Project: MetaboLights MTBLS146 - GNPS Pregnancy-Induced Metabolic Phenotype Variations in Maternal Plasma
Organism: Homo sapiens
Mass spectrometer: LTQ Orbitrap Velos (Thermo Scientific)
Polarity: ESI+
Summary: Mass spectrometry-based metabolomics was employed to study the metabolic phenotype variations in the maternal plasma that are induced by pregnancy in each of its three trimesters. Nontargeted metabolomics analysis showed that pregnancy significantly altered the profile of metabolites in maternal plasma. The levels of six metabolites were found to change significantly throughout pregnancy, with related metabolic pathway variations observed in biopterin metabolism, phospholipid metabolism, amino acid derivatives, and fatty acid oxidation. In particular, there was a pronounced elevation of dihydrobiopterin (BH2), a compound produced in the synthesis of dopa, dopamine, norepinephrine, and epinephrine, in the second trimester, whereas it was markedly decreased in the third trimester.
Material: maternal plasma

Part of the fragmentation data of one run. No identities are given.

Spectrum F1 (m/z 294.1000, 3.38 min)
132.081:176 133.065:93 160.051:999 161.027:763 247.151:49 248.147:107

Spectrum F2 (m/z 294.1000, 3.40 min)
132.054:171 133.070:99 160.076:999 161.044:737 247.079:71 248.093:105

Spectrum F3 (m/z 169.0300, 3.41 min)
125.016:14 126.032:88 127.137:31 137.124:13 141.063:999 142.133:21 151.108:106 152.031:304

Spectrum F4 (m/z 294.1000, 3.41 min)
132.079:183 133.068:98 160.069:999 161.045:723 247.117:60 248.133:110

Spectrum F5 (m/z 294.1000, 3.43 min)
132.083:173 133.091:92 160.059:999 161.038:721 247.163:59 248.127:118

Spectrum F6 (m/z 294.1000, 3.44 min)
132.049:171 133.079:66 160.052:999 161.044:558 247.127:64 248.106:85

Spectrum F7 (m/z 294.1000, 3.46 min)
132.097:168 133.100:72 160.048:999 161.051:578 247.127:75 248.124:84

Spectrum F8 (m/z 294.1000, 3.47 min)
132.103:168 133.042:61 160.085:999 161.056:468 247.128:74 248.129:68

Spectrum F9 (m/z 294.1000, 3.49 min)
132.086:178 133.077:114 160.063:999 161.049:819 247.112:54 248.108:109

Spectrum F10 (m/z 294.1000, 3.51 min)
132.063:185 133.067:105 160.075:999 161.045:832 247.147:62 248.119:116

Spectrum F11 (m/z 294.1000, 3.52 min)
132.126:173 133.139:103 160.085:999 161.080:788 247.164:69 248.166:115

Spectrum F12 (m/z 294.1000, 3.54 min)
132.083:175 133.087:106 160.056:999 161.033:805 247.075:51 248.127:123

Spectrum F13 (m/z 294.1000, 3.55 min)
132.063:183 133.082:91 160.069:999 161.023:669 247.110:70 248.132:97

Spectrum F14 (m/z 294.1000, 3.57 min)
132.129:185 133.143:77 160.145:999 161.104:662 247.183:66 248.203:101

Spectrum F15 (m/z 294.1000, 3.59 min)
132.055:174 133.085:79 160.048:999 161.054:640 247.101:66 248.103:104

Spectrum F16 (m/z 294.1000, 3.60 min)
132.105:192 133.092:89 160.094:999 161.056:668 247.186:60 248.087:99

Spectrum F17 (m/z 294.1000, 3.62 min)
132.079:178 133.102:101 160.058:999 161.045:787 247.130:61 248.136:130

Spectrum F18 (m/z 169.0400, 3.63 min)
109.116:23 123.097:50 125.118:31 126.098:105 127.168:50 137.035:24 141.034:999 142.011:43 151.079:98 152.018:371

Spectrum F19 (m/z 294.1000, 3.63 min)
132.074:180 133.063:71 160.064:999 161.021:629 247.115:72 248.124:85

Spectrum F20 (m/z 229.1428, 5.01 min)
83.096:43 101.104:29 111.084:74 124.124:17 129.103:407 141.130:41 142.095:176 147.044:424 193.135:121 211.147:999

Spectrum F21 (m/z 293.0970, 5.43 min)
132.155:999 134.112:32 247.131:631 249.072:36 275.232:19

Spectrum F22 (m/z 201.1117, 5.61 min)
101.129:54 111.086:281 129.100:963 147.067:68 155.159:19 157.072:18 165.081:25 169.027:27 173.175:19 183.096:999

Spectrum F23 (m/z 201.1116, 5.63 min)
101.106:42 111.071:334 129.070:999 147.057:71 153.123:28 155.019:21 165.172:22 169.021:31 173.100:20 183.091:997

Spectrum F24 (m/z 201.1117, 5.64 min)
101.124:47 111.091:295 129.086:978 147.097:77 153.120:26 155.063:21 165.079:30 169.022:25 173.090:20 183.106:999

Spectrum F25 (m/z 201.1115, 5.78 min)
101.066:46 111.073:300 129.053:999 147.070:74 153.063:19 155.039:18 159.159:20 165.132:18 169.034:32 183.071:981

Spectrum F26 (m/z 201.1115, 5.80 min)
101.096:37 111.085:278 129.073:999 147.107:69 153.093:16 155.060:29 156.996:14 165.177:24 169.127:29 183.103:979

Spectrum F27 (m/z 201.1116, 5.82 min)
101.085:35 111.080:277 129.065:946 147.081:68 153.077:24 155.081:20 157.002:17 165.168:21 168.992:24 183.084:999

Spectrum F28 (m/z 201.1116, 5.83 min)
101.111:44 111.078:272 129.095:928 147.023:64 153.096:19 155.138:13 165.156:20 169.092:28 173.134:15 183.090:999

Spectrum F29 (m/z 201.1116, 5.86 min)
111.060:313 129.058:999 147.060:78 153.062:17 155.001:18 157.043:18 165.038:28 168.983:30 172.985:17 183.094:993

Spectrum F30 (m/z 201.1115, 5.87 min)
111.112:308 129.067:999 147.102:58 153.133:14 155.116:23 157.110:21 165.078:19 169.024:32 173.054:12 183.086:952

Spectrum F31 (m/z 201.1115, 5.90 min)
111.050:287 129.039:999 147.058:71 153.082:19 154.978:22 159.103:11 165.166:32 169.010:25 173.031:16 183.092:997

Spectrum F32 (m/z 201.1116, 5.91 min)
101.136:37 111.077:316 129.105:999 147.113:71 153.109:19 155.064:22 157.008:17 165.125:24 169.140:36 183.077:985

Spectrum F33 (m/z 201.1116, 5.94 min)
101.099:42 111.106:262 129.106:998 147.180:66 153.126:29 155.032:22 157.092:21 165.159:19 169.031:24 183.142:999

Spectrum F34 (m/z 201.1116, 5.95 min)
101.094:29 111.032:295 129.062:999 147.052:69 153.068:27 154.984:25 165.144:21 169.035:32 173.109:19 183.088:990

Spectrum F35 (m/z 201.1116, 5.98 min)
101.130:47 111.111:290 129.090:989 147.104:79 153.165:23 155.143:27 156.985:22 159.206:15 169.006:35 183.108:999

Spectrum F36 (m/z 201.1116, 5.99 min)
101.125:50 111.100:280 129.096:999 147.136:76 153.177:17 155.012:24 157.058:13 165.209:21 169.030:23 183.098:985

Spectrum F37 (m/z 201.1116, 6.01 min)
111.122:300 129.093:992 147.045:60 153.149:24 155.112:19 157.024:16 165.116:26 169.009:31 173.178:20 183.098:999

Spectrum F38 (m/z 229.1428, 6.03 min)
71.082:16 111.111:69 129.101:385 141.072:55 142.090:61 147.047:424 183.069:20 185.137:15 193.159:107 211.144:999

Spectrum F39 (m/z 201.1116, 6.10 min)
101.120:40 111.110:276 129.103:965 147.173:64 155.058:22 157.051:15 165.122:22 169.080:25 173.172:16 183.126:999

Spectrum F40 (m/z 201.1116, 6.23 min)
111.120:280 129.100:999 147.084:63 153.121:13 155.166:23 157.042:19 165.148:19 169.082:29 173.123:13 183.106:914

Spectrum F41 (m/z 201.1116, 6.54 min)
101.109:37 111.107:278 129.103:989 147.085:71 153.201:20 155.047:23 165.126:26 169.067:27 173.073:18 183.110:999

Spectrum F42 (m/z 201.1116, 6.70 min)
101.088:32 111.091:296 129.101:985 147.051:67 153.074:23 155.174:26 165.204:24 169.081:23 173.194:22 183.122:999

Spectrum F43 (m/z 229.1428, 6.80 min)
111.135:67 129.102:368 141.100:37 142.141:24 147.089:484 183.043:13 193.169:136 201.076:13 211.155:999 211.772:23

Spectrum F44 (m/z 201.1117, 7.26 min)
101.113:44 111.090:309 129.054:966 147.085:73 152.969:17 155.047:28 165.041:25 173.062:17 183.076:999 183.929:14

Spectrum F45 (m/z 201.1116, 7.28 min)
111.064:268 129.072:984 145.138:13 147.166:69 153.128:21 155.018:30 157.010:15 165.127:21 173.086:16 183.081:999

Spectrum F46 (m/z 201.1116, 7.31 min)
101.080:43 111.080:280 129.078:999 147.049:75 153.073:18 155.030:31 157.108:17 165.147:20 169.097:17 183.056:946

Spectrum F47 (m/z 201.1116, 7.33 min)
101.091:35 111.085:296 129.058:999 147.054:81 153.067:16 155.082:24 156.980:16 165.064:19 173.087:21 183.076:974

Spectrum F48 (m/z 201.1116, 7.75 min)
101.131:42 111.071:265 129.039:918 147.048:66 155.037:51 156.982:19 165.083:22 169.055:41 173.037:18 183.057:999

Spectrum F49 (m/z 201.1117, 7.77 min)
111.134:311 129.106:999 147.062:72 153.097:19 155.049:60 157.041:23 165.124:27 168.993:49 173.027:31 183.099:996

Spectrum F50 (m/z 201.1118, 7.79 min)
101.141:42 111.100:287 129.085:970 147.155:66 153.097:19 155.050:66 165.129:26 169.026:37 173.184:26 183.115:999

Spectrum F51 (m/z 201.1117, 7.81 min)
101.115:53 111.021:278 129.045:983 147.011:68 153.084:23 155.017:63 164.994:24 169.081:56 171.042:25 183.079:999

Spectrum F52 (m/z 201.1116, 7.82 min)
101.075:38 111.080:314 129.093:984 147.020:59 155.049:53 165.147:35 168.990:44 171.120:30 173.100:19 183.074:999

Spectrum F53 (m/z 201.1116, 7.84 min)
101.135:49 111.075:275 129.063:982 147.140:67 155.065:69 165.185:26 169.106:43 171.064:31 173.044:23 183.081:999

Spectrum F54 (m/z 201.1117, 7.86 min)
101.088:40 111.079:297 129.070:986 147.068:73 155.023:59 157.050:34 165.097:23 169.038:57 171.043:26 183.098:999

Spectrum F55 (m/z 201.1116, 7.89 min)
101.093:42 111.101:289 129.067:999 147.070:80 155.067:70 165.133:24 168.977:60 171.027:33 183.068:907 183.776:27

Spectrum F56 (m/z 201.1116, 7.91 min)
101.086:35 111.092:313 129.068:937 147.078:76 155.006:47 157.025:27 165.105:34 168.961:45 173.132:27 183.075:999

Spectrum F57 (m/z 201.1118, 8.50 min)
101.104:45 111.084:262 129.067:980 147.053:63 155.036:202 165.088:27 169.014:51 171.016:77 173.109:33 183.058:999

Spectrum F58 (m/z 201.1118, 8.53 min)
101.092:34 111.087:307 129.050:983 147.054:71 155.010:206 157.017:34 169.062:63 170.971:82 173.044:39 183.058:999

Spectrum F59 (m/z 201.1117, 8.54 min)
101.137:49 111.119:291 129.100:889 147.147:76 155.074:241 157.134:31 169.115:60 171.054:97 173.185:30 183.127:999

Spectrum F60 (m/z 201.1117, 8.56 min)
111.114:263 129.088:899 147.142:79 155.057:230 157.039:34 165.123:22 169.071:65 171.013:83 173.112:33 183.126:999

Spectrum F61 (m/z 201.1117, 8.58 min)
101.116:35 111.109:270 129.070:933 147.087:63 155.045:235 157.020:31 169.006:60 171.114:82 173.043:28 183.143:999

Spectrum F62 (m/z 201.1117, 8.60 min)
101.135:35 111.091:267 129.094:915 147.074:74 155.030:244 157.120:33 169.024:58 170.969:113 173.128:34 183.081:999

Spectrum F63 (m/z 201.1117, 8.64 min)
101.137:39 111.083:270 129.078:893 147.059:70 153.108:25 155.039:216 157.041:31 169.036:56 171.040:87 183.133:999

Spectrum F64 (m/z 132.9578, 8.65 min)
88.057:92 88.966:999 90.114:60 97.060:29 100.107:15 101.034:710 102.948:16 105.070:206 115.065:90 119.022:18

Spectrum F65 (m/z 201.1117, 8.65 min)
101.086:34 111.075:274 129.051:901 147.054:64 153.171:20 155.036:176 157.088:34 169.036:71 171.006:79 183.085:999

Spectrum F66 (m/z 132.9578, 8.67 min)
79.084:12 88.069:128 88.983:999 90.038:69 101.007:768 102.061:11 103.065:10 105.085:204 115.032:87 118.978:17

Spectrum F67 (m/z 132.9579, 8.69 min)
86.073:205 87.079:263 88.012:111 88.982:999 90.014:83 97.007:45 101.030:746 105.085:214 115.016:73 119.079:19

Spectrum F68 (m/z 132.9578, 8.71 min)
86.120:237 87.089:238 88.056:75 89.000:999 90.114:56 91.063:34 97.119:33 101.010:759 105.061:233 115.065:74

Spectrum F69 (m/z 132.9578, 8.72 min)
88.094:105 88.970:999 90.100:59 100.074:12 101.063:766 105.119:202 115.124:61 116.139:19

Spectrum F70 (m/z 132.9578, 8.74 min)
73.072:21 87.079:251 88.974:999 90.046:78 96.997:32 101.035:783 102.099:18 105.080:231 115.137:64 119.134:20

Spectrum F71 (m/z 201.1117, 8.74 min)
111.125:296 129.105:931 147.138:68 153.161:29 155.046:135 157.153:27 169.054:70 171.063:58 173.090:30 183.098:999

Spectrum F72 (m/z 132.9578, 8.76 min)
87.083:282 88.092:114 88.975:999 90.033:54 101.011:832 105.056:211 115.053:76 116.145:20 117.115:20 119.112:24

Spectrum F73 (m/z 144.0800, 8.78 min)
84.114:557 99.035:333 101.076:198 102.081:197 109.081:97 112.153:999 116.149:604 126.145:370 127.057:685 128.112:69

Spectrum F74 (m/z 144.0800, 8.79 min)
86.102:80 99.107:242 100.074:104 101.025:165 109.075:78 112.145:999 117.080:813 118.129:132 126.149:505 126.998:941

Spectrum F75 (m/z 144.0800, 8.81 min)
69.078:22 84.987:22 86.097:20 99.119:182 99.929:54 101.114:35 116.133:192 119.090:24 126.152:153 127.100:999

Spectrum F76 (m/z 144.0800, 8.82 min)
84.105:73 85.050:144 99.112:335 102.047:25 111.152:48 112.133:490 116.088:42 117.080:646 126.167:222 127.168:999

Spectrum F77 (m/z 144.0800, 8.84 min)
84.061:91 98.127:177 100.931:34 111.060:72 112.096:212 115.003:60 117.143:718 118.085:99 127.044:999 128.088:29

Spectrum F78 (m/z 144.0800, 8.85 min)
84.035:28 99.136:140 101.028:38 102.079:22 103.041:31 109.118:54 117.127:316 126.031:79 127.068:999 127.940:28

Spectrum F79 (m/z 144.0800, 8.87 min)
99.102:339 99.949:24 103.106:38 113.062:23 114.078:47 115.101:94 117.155:449 118.137:132 127.039:999 128.061:37

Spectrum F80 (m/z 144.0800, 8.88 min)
85.114:44 88.099:32 98.128:87 101.091:30 102.131:32 115.098:32 116.137:151 117.149:237 126.122:56 127.162:999

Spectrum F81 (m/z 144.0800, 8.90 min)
74.070:35 85.076:39 87.977:33 98.120:106 99.090:321 101.093:48 102.075:45 109.027:44 117.117:282 127.045:999

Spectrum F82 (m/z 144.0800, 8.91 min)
84.112:56 99.129:358 101.078:36 102.114:39 109.033:40 112.144:314 117.129:270 126.107:163 127.057:999 129.109:53

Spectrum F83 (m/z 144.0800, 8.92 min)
84.107:122 88.106:38 99.031:180 101.109:49 102.040:95 109.075:60 112.143:225 116.072:103 117.113:231 127.024:999

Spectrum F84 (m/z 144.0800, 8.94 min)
81.033:11 99.139:179 100.948:47 102.059:33 109.137:51 126.123:76 127.090:999

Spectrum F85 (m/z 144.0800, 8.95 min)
84.081:152 85.014:112 97.099:57 99.060:408 100.123:28 102.141:47 112.122:318 116.152:173 117.118:185 127.148:999

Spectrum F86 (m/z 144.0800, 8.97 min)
74.086:19 85.088:19 100.107:47 101.089:14 126.123:96 127.040:999

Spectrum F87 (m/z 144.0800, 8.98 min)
84.046:104 85.016:27 88.035:64 98.109:116 99.052:367 100.116:33 101.051:36 112.087:417 116.053:72 127.083:999

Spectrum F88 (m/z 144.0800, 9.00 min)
85.090:52 98.085:177 99.111:221 102.036:28 112.075:246 112.994:18 117.122:99 126.100:81 127.088:999

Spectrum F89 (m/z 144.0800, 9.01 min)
85.114:76 100.113:27 101.119:43 102.089:36 106.934:22 109.134:50 113.109:18 117.141:77 118.089:26 127.062:999

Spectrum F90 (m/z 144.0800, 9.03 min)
85.053:18 96.123:15 101.061:38 102.128:42 109.096:25 111.112:15 113.047:27 115.068:23 126.082:144 127.063:999

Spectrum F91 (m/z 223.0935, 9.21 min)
151.068:133 163.120:156 165.122:369 177.010:222 178.065:261 179.090:251 190.956:969 195.004:196 204.089:171 205.028:999

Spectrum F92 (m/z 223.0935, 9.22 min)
149.045:158 163.099:175 165.100:324 177.139:191 178.104:182 179.023:135 190.941:999 195.076:105 204.107:160 205.040:996

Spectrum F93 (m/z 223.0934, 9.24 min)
163.115:191 165.144:228 177.146:188 178.100:233 179.063:216 190.956:981 195.015:125 204.057:181 205.083:999 209.036:166

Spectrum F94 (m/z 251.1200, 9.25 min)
175.093:20 190.971:81 205.048:80 206.100:21 207.060:61 208.989:47 218.972:208 223.011:999 233.170:122 237.038:36

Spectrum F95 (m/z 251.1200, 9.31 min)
147.169:27 191.015:49 205.002:122 206.173:22 207.051:47 209.109:41 219.020:182 223.026:999 233.160:114 236.844:32

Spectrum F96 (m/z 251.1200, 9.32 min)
147.090:50 191.110:50 205.029:123 206.072:24 207.058:64 209.110:40 219.039:198 223.042:999 233.121:169 237.173:23

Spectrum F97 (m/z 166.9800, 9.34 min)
105.082:41 120.130:59 121.128:103 127.057:51 133.071:10 135.006:999 137.041:45 139.096:72 149.091:219 153.074:12

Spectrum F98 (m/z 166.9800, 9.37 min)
105.054:43 120.089:69 121.096:105 123.071:32 125.168:32 127.086:38 134.947:999 137.081:57 139.036:87 149.053:231

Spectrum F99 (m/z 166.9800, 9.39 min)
105.068:56 107.124:39 120.102:60 121.068:118 125.094:42 127.023:53 134.956:999 136.977:64 139.063:79 149.034:252

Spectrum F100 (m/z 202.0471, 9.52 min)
112.151:98 122.090:144 129.028:178 130.075:715 156.150:653 158.093:135 170.105:168 171.951:158 184.077:999 185.092:106
